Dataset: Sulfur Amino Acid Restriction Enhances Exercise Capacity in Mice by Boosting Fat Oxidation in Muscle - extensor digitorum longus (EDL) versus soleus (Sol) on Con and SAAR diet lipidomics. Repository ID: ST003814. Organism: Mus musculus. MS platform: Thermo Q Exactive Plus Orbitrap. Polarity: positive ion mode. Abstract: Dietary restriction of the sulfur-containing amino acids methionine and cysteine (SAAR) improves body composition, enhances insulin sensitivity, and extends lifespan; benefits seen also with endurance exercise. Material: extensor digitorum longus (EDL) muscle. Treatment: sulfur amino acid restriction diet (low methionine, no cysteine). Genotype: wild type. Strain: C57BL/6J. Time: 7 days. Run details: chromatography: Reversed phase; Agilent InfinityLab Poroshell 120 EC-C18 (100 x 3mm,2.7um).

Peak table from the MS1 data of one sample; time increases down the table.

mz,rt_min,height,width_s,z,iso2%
448.240,7.61,1.7e5,12,1,-
520.395,7.61,1.4e5,10,2,-
762.557,7.61,1.3e5,10,1,-
502.235,7.61,1.1e5,13,1,-
314.341,7.61,1.1e5,10,-,-
656.495,7.61,9.9e4,12,-,-
522.321,7.61,6.0e4,7,-,-
438.379,7.61,5.9e4,17,-,-
482.405,7.61,5.5e4,13,-,-
506.289,7.61,5.2e4,12,-,-
349.274,7.61,5.1e4,63,-,-
348.238,7.61,3.6e4,6,-,-
476.308,7.61,3.3e4,10,-,-
702.500,7.63,5.7e4,6,-,-
806.447,7.63,5.1e4,7,-,-
387.321,7.63,4.7e4,6,-,-
464.286,7.63,3.8e4,20,-,-
371.162,7.66,2.3e5,15,1,-
718.531,7.66,1.8e5,10,1,-
349.181,7.66,1.8e5,15,-,-
854.583,7.66,1.8e5,12,1,-
373.306,7.66,1.1e5,10,-,-
330.336,7.66,8.8e4,10,-,-
402.227,7.66,8.5e4,13,-,-
496.384,7.66,7.7e4,12,-,-
300.289,7.66,7.6e4,13,-,-
490.280,7.66,7.4e4,12,-,-
286.237,7.66,6.9e4,13,-,-
433.342,7.66,6.0e4,7,-,-
402.248,7.66,3.5e4,38,-,-
733.550,7.66,3.3e4,7,-,-
810.557,7.68,3.3e5,12,1,-
268.263,7.68,3.2e5,10,1,-
393.308,7.68,1.9e5,10,-,-
337.273,7.68,1.7e5,15,1,-
442.258,7.68,1.4e5,10,-,-
388.212,7.68,9.9e4,9,-,-
658.474,7.68,8.2e4,9,-,-
452.243,7.68,7.5e4,16,-,-
430.259,7.68,5.3e4,6,-,-
